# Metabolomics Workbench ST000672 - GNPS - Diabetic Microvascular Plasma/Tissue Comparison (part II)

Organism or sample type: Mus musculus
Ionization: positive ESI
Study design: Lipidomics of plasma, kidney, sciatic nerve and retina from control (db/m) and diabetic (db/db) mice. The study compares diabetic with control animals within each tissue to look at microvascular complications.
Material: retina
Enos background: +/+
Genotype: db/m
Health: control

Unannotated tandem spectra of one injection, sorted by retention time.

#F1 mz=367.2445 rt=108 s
88.113 : 9.7 / 89.116 : 6.3 / 201.045 : 4.0 / 201.150 : 6.4 / 202.050 : 3.2 /
246.986 : 3.5 / 279.089 : 6.6 / 280.094 : 15.9 / 280.164 : 2.8 / 367.246 : 100.0

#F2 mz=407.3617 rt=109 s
59.063 : 2.4 / 123.123 : 2.4 / 268.224 : 4.1 / 325.215 : 4.1 / 333.275 : 2.6 /
334.272 : 15.6 / 347.189 : 13.7 / 349.189 : 1.7 / 349.221 : 6.3 / 407.361 : 100.0

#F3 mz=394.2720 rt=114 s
88.112 : 2.4 / 133.085 : 3.3 / 195.123 : 11.8 / 271.979 : 3.3 / 273.941 : 1.6 /
334.165 : 3.0 / 377.230 : 1.6 / 377.267 : 20.3 / 377.323 : 18.0 / 394.272 : 100.0

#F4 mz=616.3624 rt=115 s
100.113 : 4.6 / 119.084 : 3.5 / 263.128 : 1.9 / 383.186 : 3.1 / 397.198 : 1.6 /
517.259 : 8.4 / 554.328 : 1.5 / 557.172 : 2.6 / 571.196 : 3.1 / 616.362 : 100.0

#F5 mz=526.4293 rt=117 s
133.086 : 6.1 / 177.109 : 6.1 / 327.201 : 14.5 / 341.179 : 6.8 / 341.297 : 5.3 /
385.272 : 11.9 / 466.195 : 4.7 / 508.308 : 3.5 / 509.408 : 24.8 / 526.425 : 100.0

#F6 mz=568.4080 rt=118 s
184.073 : 12.1 / 492.342 : 7.2 / 510.355 : 100.0 / 568.406 : 13.4

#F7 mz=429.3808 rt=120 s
59.064 : 6.7 / 88.112 : 4.9 / 102.129 : 4.4 / 272.143 : 5.2 / 315.170 : 7.0 /
330.204 : 9.6 / 369.210 : 100.0 / 383.322 : 5.0 / 383.341 : 4.4 / 429.387 : 25.7

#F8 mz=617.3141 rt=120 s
104.113 : 3.2 / 473.264 : 27.7 / 532.334 : 100.0 / 617.316 : 60.7

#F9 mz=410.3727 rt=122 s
59.062 : 25.1 / 88.114 : 4.1 / 132.138 : 2.2 / 149.023 : 3.4 / 262.981 : 4.8 /
292.263 : 2.3 / 336.265 : 4.0 / 369.198 : 4.2 / 375.255 : 6.2 / 410.374 : 100.0

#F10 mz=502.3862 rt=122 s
83.087 : 3.8 / 88.111 : 1.8 / 100.113 : 36.1 / 367.199 : 6.1 / 368.199 : 19.9 /
442.235 : 7.0 / 443.241 : 2.3 / 443.257 : 3.4 / 485.353 : 2.3 / 502.390 : 100.0

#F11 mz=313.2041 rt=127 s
59.064 : 5.5 / 91.056 : 28.8 / 149.023 : 38.7 / 205.083 : 10.9 / 295.193 : 100.0 /
296.192 : 3.2

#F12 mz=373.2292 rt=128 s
271.943 : 7.8 / 271.970 : 3.9 / 295.191 : 100.0 / 313.163 : 4.2 / 313.181 : 6.3 /
313.269 : 12.0 / 355.212 : 15.9 / 355.237 : 14.4 / 356.111 : 6.6 / 373.228 : 16.5

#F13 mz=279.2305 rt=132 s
98.976 : 88.3 / 149.022 : 100.0 / 158.997 : 46.6 / 159.033 : 41.3 / 173.053 : 5.3 /
201.046 : 56.3 / 205.087 : 11.2 / 219.017 : 6.8 / 219.052 : 16.4 / 219.088 : 12.5

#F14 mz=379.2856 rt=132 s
119.088 : 41.6 / 214.949 : 44.8 / 279.099 : 41.3 / 280.092 : 59.6 / 287.240 : 77.6 /
296.160 : 48.1 / 296.199 : 52.5 / 297.191 : 83.3 / 319.188 : 100.0 / 361.263 : 48.3

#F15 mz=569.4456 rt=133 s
184.073 : 24.9 / 185.075 : 14.9 / 313.180 : 37.7 / 449.255 : 6.0 / 468.158 : 69.3 /
493.350 : 22.2 / 509.299 : 6.4 / 509.355 : 25.7 / 510.347 : 13.9 / 511.360 : 100.0

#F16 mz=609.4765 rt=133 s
295.195 : 100.0 / 353.174 : 5.1 / 353.225 : 4.2 / 353.237 : 12.2 / 510.349 : 4.1 /
549.292 : 6.3 / 549.366 : 6.3 / 549.428 : 3.2 / 551.435 : 92.4 / 609.474 : 32.8

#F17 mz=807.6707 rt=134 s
184.073 : 4.7 / 295.195 : 61.2 / 431.110 : 3.1 / 551.434 : 100.0 / 569.444 : 3.6 /
687.348 : 9.6 / 747.354 : 3.1 / 747.389 : 9.4 / 747.476 : 3.3 / 807.671 : 56.8

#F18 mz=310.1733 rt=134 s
101.059 : 19.3 / 166.088 : 14.8 / 226.156 : 17.3 / 227.056 : 15.4 / 237.110 : 27.5 /
252.085 : 20.3 / 293.144 : 13.1 / 293.170 : 100.0 / 293.195 : 48.5 / 306.136 : 13.4

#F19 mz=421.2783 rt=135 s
171.134 : 13.2 / 313.010 : 13.6 / 314.008 : 22.1 / 326.042 : 36.8 / 348.295 : 30.6 /
361.183 : 9.1 / 361.222 : 100.0 / 361.263 : 9.1 / 379.223 : 21.5 / 421.273 : 19.7

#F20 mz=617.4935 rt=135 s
361.232 : 3.6 / 379.234 : 3.1 / 453.218 : 9.5 / 471.230 : 6.4 / 497.224 : 5.7 /
557.256 : 3.7 / 557.437 : 100.0 / 575.453 : 9.9

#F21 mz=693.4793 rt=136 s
377.198 : 7.5 / 573.411 : 100.0 / 633.429 : 29.8 / 633.474 : 5.7 / 649.437 : 8.4 /
651.423 : 5.1

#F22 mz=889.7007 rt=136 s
573.283 : 4.2 / 573.409 : 10.9 / 633.268 : 8.2 / 633.445 : 4.2 / 829.641 : 100.0 /
829.689 : 19.2 / 847.622 : 7.6 / 847.666 : 5.7 / 885.361 : 5.2 / 889.707 : 18.2

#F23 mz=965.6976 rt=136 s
649.406 : 28.1 / 845.618 : 100.0 / 845.668 : 7.0 / 847.639 : 3.2 / 905.642 : 12.4

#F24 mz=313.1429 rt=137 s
59.061 : 4.0 / 88.111 : 3.1 / 91.055 : 73.2 / 149.023 : 85.4 / 165.128 : 4.2 /
205.079 : 3.2 / 205.088 : 14.8 / 295.193 : 100.0 / 296.197 : 16.7 / 313.139 : 53.3

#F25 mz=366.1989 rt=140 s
88.114 : 45.3 / 201.043 : 9.8 / 223.109 : 7.2 / 279.093 : 100.0 / 306.299 : 7.2 /
307.264 : 5.5 / 324.199 : 4.0 / 331.264 : 3.8 / 349.291 : 8.5 / 366.200 : 35.0

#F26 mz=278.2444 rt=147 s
98.976 : 44.7 / 127.072 : 4.6 / 151.076 : 5.0 / 157.017 : 3.8 / 158.013 : 100.0 /
218.072 : 4.5 / 218.085 : 4.5 / 243.129 : 14.2 / 261.246 : 6.5 / 278.244 : 80.7

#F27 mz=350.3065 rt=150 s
88.114 : 16.3 / 255.908 : 9.5 / 267.105 : 9.3 / 267.142 : 20.8 / 291.145 : 12.2 /
308.169 : 8.4 / 315.275 : 18.2 / 333.004 : 9.1 / 333.300 : 14.3 / 350.308 : 100.0

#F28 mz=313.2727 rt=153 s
91.056 : 79.7 / 100.115 : 5.0 / 149.023 : 100.0 / 170.085 : 5.5 / 205.087 : 28.0 /
222.122 : 4.9 / 239.066 : 4.4 / 295.191 : 10.5 / 296.195 : 8.5 / 313.277 : 64.6

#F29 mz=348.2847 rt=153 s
57.075 : 4.2 / 71.088 : 5.4 / 95.085 : 3.8 / 98.985 : 6.2 / 176.990 : 5.7 /
239.237 : 13.1 / 252.995 : 5.3 / 313.274 : 100.0 / 331.002 : 19.2 / 331.284 : 42.9

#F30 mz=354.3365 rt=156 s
81.071 : 11.7 / 88.113 : 12.6 / 95.086 : 13.3 / 175.149 : 12.9 / 212.200 : 14.8 /
228.194 : 18.5 / 301.287 : 22.8 / 319.299 : 66.6 / 336.326 : 100.0 / 337.309 : 37.8

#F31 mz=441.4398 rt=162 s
88.114 : 100.0 / 89.119 : 5.4 / 167.079 : 22.2 / 321.215 : 15.4 / 335.130 : 14.0 /
381.244 : 20.3 / 381.265 : 18.1 / 383.302 : 15.0 / 423.289 : 15.7 / 441.442 : 94.4

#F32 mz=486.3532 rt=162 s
88.113 : 52.3 / 132.144 : 3.6 / 399.263 : 6.3 / 486.356 : 100.0

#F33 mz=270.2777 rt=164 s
99.080 : 3.7 / 100.111 : 2.4 / 169.019 : 2.6 / 169.094 : 2.8 / 183.115 : 2.4 /
197.120 : 2.2 / 235.168 : 3.0 / 252.134 : 2.3 / 253.214 : 3.1 / 270.279 : 100.0

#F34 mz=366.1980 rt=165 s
88.113 : 41.5 / 201.047 : 13.6 / 223.106 : 4.8 / 279.093 : 100.0 / 282.183 : 4.4 /
283.178 : 3.3 / 324.189 : 4.3 / 324.252 : 5.7 / 349.302 : 11.0 / 366.199 : 29.0

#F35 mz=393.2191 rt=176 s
119.086 : 14.5 / 149.024 : 13.9 / 150.027 : 13.5 / 151.029 : 8.4 / 248.105 : 6.9 /
280.134 : 8.8 / 298.144 : 100.0 / 376.189 : 25.4 / 376.260 : 40.7 / 393.215 : 34.6

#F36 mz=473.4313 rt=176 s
88.113 : 92.4 / 473.430 : 100.0

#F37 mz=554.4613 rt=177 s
133.085 : 4.6 / 207.033 : 6.3 / 223.063 : 16.4 / 266.995 : 12.3 / 281.050 : 17.8 /
355.071 : 54.4 / 371.102 : 77.5 / 519.141 : 8.1 / 537.437 : 35.3 / 554.462 : 100.0

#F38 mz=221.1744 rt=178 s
79.055 : 13.0 / 82.999 : 73.3 / 98.978 : 21.8 / 100.980 : 80.9 / 101.011 : 73.5 /
143.054 : 100.0 / 161.027 : 37.1 / 161.100 : 18.6 / 193.152 : 30.5 / 203.121 : 31.3

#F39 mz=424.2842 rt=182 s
133.084 : 6.4 / 237.148 : 15.3 / 239.146 : 28.0 / 266.155 : 5.7 / 323.226 : 100.0 /
325.288 : 5.5 / 364.254 : 4.7 / 383.249 : 11.7 / 407.341 : 11.1 / 424.281 : 51.0

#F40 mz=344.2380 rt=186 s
98.985 : 24.7 / 152.059 : 4.8 / 174.992 : 17.0 / 215.025 : 7.4 / 233.029 : 4.3 /
250.999 : 16.8 / 327.008 : 39.9 / 327.080 : 100.0 / 327.202 : 7.2 / 344.240 : 20.8

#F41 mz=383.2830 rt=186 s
323.225 : 100.0 / 341.238 : 3.4

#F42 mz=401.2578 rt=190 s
133.100 : 13.6 / 271.153 : 9.7 / 272.145 : 14.6 / 311.303 : 11.7 / 312.298 : 66.3 /
323.229 : 100.0 / 341.089 : 38.1 / 343.190 : 13.7 / 383.231 : 13.0 / 384.274 : 11.6

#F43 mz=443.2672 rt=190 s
309.208 : 21.0 / 323.225 : 100.0 / 341.233 : 3.4 / 383.247 : 14.8 / 383.279 : 6.7 /
425.373 : 6.1

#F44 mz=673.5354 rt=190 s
329.243 : 100.0 / 367.281 : 16.2 / 389.265 : 4.9 / 613.502 : 18.2 / 673.533 : 65.7

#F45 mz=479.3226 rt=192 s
59.063 : 18.0 / 88.114 : 14.6 / 89.116 : 5.3 / 309.209 : 5.0 / 405.229 : 1.1 /
419.161 : 1.1 / 419.200 : 1.5 / 419.223 : 2.4 / 444.402 : 0.8 / 479.323 : 100.0

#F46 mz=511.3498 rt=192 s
59.063 : 16.0 / 184.070 : 3.6 / 184.080 : 2.1 / 391.244 : 2.5 / 391.271 : 3.0 /
451.299 : 6.5 / 451.393 : 3.0 / 493.350 : 4.6 / 494.404 : 2.7 / 511.353 : 100.0

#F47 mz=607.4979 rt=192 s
323.226 : 100.0 / 341.233 : 3.2 / 547.241 : 13.4 / 607.495 : 73.7

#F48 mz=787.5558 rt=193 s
309.209 : 11.4 / 367.290 : 4.0 / 443.260 : 100.0 / 653.511 : 8.1 / 667.522 : 8.9 /
705.471 : 5.4 / 727.440 : 6.5 / 727.546 : 18.4 / 770.570 : 4.7 / 787.559 : 79.9

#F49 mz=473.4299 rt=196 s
88.113 : 91.9 / 413.265 : 7.9 / 473.431 : 100.0

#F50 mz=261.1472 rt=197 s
98.975 : 100.0 / 99.982 : 22.7 / 139.999 : 24.3 / 140.963 : 14.7 / 141.038 : 17.4 /
158.995 : 24.0 / 159.032 : 21.1 / 159.996 : 30.3 / 160.036 : 18.3 / 200.056 : 27.3

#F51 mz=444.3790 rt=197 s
59.063 : 40.8 / 310.212 : 1.3 / 315.178 : 2.2 / 323.222 : 3.0 / 324.230 : 3.3 /
427.284 : 1.5 / 427.308 : 1.4 / 427.380 : 1.3 / 444.380 : 100.0

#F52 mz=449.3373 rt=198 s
59.063 : 50.4 / 449.333 : 100.0

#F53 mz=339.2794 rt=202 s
88.114 : 19.6 / 98.975 : 73.2 / 102.130 : 43.9 / 158.996 : 100.0 / 218.929 : 34.2 /
219.017 : 71.8 / 219.055 : 34.7 / 252.173 : 42.8 / 256.966 : 76.3 / 279.048 : 70.5

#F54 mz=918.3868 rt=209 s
649.206 : 3.8 / 733.467 : 7.3 / 767.283 : 16.8 / 783.284 : 6.7 / 807.309 : 33.5 /
823.318 : 3.4 / 901.363 : 100.0 / 918.392 : 41.2

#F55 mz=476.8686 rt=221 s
86.097 : 58.7 / 354.882 : 100.0 / 354.921 : 53.8 / 372.847 : 63.0 / 398.830 : 48.9 /
403.344 : 65.6 / 416.971 : 50.0 / 417.013 : 66.7 / 458.877 : 78.7 / 458.934 : 61.2

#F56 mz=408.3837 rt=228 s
149.023 : 100.0 / 167.034 : 14.6 / 261.149 : 3.2 / 279.159 : 10.3 / 391.284 : 50.5

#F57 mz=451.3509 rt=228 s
59.063 : 18.7 / 60.083 : 3.6 / 102.131 : 2.0 / 149.026 : 3.7 / 364.229 : 3.2 /
368.198 : 2.1 / 392.289 : 1.6 / 392.305 : 2.7 / 449.823 : 1.8 / 451.353 : 100.0

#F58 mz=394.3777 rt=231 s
59.063 : 31.1 / 149.023 : 66.7 / 150.027 : 81.4 / 151.028 : 100.0 / 152.030 : 33.0 /
169.038 : 15.3 / 195.123 : 18.8 / 377.264 : 27.6 / 377.328 : 19.8 / 394.372 : 50.2

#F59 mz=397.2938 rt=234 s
59.065 : 1.9 / 88.109 : 2.3 / 155.031 : 13.5 / 173.042 : 17.6 / 256.967 : 3.6 /
276.955 : 1.9 / 285.165 : 18.1 / 336.973 : 2.8 / 338.963 : 2.1 / 397.292 : 100.0

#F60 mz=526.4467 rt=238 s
88.113 : 39.3 / 133.085 : 2.6 / 177.112 : 2.2 / 327.193 : 4.1 / 327.212 : 2.5 /
341.302 : 2.7 / 413.276 : 3.2 / 508.372 : 3.3 / 509.403 : 4.9 / 526.444 : 100.0
